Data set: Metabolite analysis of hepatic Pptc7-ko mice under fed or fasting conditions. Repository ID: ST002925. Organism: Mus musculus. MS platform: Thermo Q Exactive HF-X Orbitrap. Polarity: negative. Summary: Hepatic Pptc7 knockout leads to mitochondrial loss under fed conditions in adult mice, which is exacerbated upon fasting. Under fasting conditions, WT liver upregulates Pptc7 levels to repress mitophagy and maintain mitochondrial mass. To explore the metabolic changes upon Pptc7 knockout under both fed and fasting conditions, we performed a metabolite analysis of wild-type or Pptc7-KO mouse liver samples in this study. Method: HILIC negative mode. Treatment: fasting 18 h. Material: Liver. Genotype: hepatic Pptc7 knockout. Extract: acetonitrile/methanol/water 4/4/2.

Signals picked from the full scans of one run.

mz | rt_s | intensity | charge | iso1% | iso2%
136.9902 | 1048 | 2.6e6 | - | - | -
172.9137 | 1048 | 6.9e5 | - | - | -
155.1245 | 1048 | 1.9e6 | - | - | -
173.1029 | 1048 | 1.6e6 | - | - | -
233.1522 | 1048 | 8.7e5 | - | - | -
141.1233 | 1048 | 8.4e5 | - | - | -
509.8120 | 1053 | 3.3e6 | - | - | -
432.8318 | 1053 | 3.2e6 | - | - | -
136.9901 | 1053 | 2.4e6 | - | - | -
552.7664 | 1053 | 2.0e6 | - | - | -
233.9776 | 1053 | 3.1e6 | - | - | -
315.9267 | 1053 | 3.0e6 | - | - | -
76.9689 | 1053 | 1.3e6 | - | - | -
442.8662 | 1053 | 6.0e5 | 1 | 29 | -
157.0050 | 1055 | 2.6e6 | - | - | -
136.9902 | 1056 | 2.6e6 | - | - | -
155.0367 | 1056 | 9.1e5 | - | - | -
96.9765 | 1058 | 9.8e5 | - | - | -
136.9348 | 1058 | 6.5e5 | - | - | -
91.0291 | 1062 | 1.2e6 | - | - | -
140.9852 | 1063 | 1.4e6 | - | - | -
76.9689 | 1068 | 1.1e6 | - | - | -
154.9641 | 1068 | 8.2e5 | - | - | -
76.9688 | 1071 | 1.1e6 | - | - | -
120.0373 | 1073 | 1.1e6 | - | - | -
154.8752 | 1075 | 2.3e6 | - | - | -
172.8091 | 1075 | 1.8e6 | - | - | -
173.1029 | 1075 | 1.4e6 | - | - | -
140.9852 | 1075 | 1.3e6 | - | - | -
235.9206 | 1076 | 1.3e6 | - | - | -
76.9689 | 1077 | 1.2e6 | - | - | -
136.9902 | 1079 | 2.5e6 | - | - | -
140.9852 | 1079 | 1.4e6 | - | - | -
154.9656 | 1079 | 9.1e5 | - | - | -
690.7107 | 1080 | 6.4e5 | 1 | 47 | -
136.9349 | 1083 | 6.3e5 | - | - | -
157.0859 | 1083 | 6.3e5 | - | - | -
159.1130 | 1084 | 9.0e5 | - | - | -
95.9791 | 1085 | 1.5e6 | - | - | -
172.9996 | 1085 | 7.2e5 | - | - | -
